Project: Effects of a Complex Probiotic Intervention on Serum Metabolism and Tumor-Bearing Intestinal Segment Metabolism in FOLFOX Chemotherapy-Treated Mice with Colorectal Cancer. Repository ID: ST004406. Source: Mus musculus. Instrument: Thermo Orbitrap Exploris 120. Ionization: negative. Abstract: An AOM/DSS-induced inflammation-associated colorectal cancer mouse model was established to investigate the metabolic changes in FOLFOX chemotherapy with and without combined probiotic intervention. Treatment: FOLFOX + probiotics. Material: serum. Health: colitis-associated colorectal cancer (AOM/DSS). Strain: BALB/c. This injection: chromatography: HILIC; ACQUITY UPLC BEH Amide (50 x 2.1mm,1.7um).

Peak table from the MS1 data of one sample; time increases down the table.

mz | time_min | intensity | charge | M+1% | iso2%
467.226 | 0.76 | 3.8e5 | - | - | -
276.035 | 0.76 | 3.7e5 | - | - | -
93.841 | 0.76 | 2.8e5 | - | - | -
251.014 | 0.76 | 2.5e5 | - | - | -
843.547 | 0.76 | 2.1e5 | - | - | -
850.597 | 0.76 | 2.1e5 | - | - | -
96.956 | 0.76 | 1.9e5 | - | - | -
469.242 | 0.76 | 1.8e5 | - | - | -
899.616 | 0.76 | 1.7e5 | - | - | -
94.065 | 0.76 | 1.6e5 | - | - | -
162.981 | 0.76 | 1.4e5 | - | - | -
929.545 | 0.76 | 1.4e5 | - | - | -
93.953 | 0.76 | 1.3e5 | - | - | -
319.120 | 0.76 | 1.2e5 | - | - | -
133.050 | 0.77 | 1.7e6 | 1 | 6 | -
236.004 | 0.77 | 1.6e6 | - | - | -
892.562 | 0.77 | 1.2e6 | 1 | 55 | 29
896.598 | 0.77 | 1.0e6 | 1 | 51 | -
920.598 | 0.77 | 8.7e5 | - | - | -
483.271 | 0.77 | 6.6e5 | 1 | 30 | -
922.608 | 0.77 | 1.8e5 | - | - | -
297.151 | 0.77 | 1.2e5 | - | - | -
429.193 | 0.77 | 1.2e5 | - | - | -
279.054 | 0.78 | 6.7e5 | - | - | -
260.040 | 0.78 | 2.1e5 | - | - | -
395.169 | 0.78 | 1.9e5 | - | - | -
383.290 | 0.78 | 1.6e5 | - | - | -
393.190 | 0.78 | 1.0e5 | - | - | -
868.562 | 0.79 | 6.9e5 | - | - | -
218.045 | 0.79 | 6.9e5 | - | - | -
591.351 | 0.79 | 6.4e5 | 1 | 33 | -
364.050 | 0.79 | 3.8e5 | - | - | -
381.077 | 0.79 | 3.0e5 | - | - | -
325.200 | 0.79 | 2.9e5 | - | - | -
323.017 | 0.79 | 1.8e5 | - | - | -
362.076 | 0.79 | 9.5e4 | - | - | -
654.340 | 0.79 | 9.2e4 | - | - | -
287.015 | 0.80 | 6.2e5 | - | - | -
956.576 | 0.80 | 4.2e5 | 1 | 78 | -
137.035 | 0.80 | 3.8e5 | - | - | -
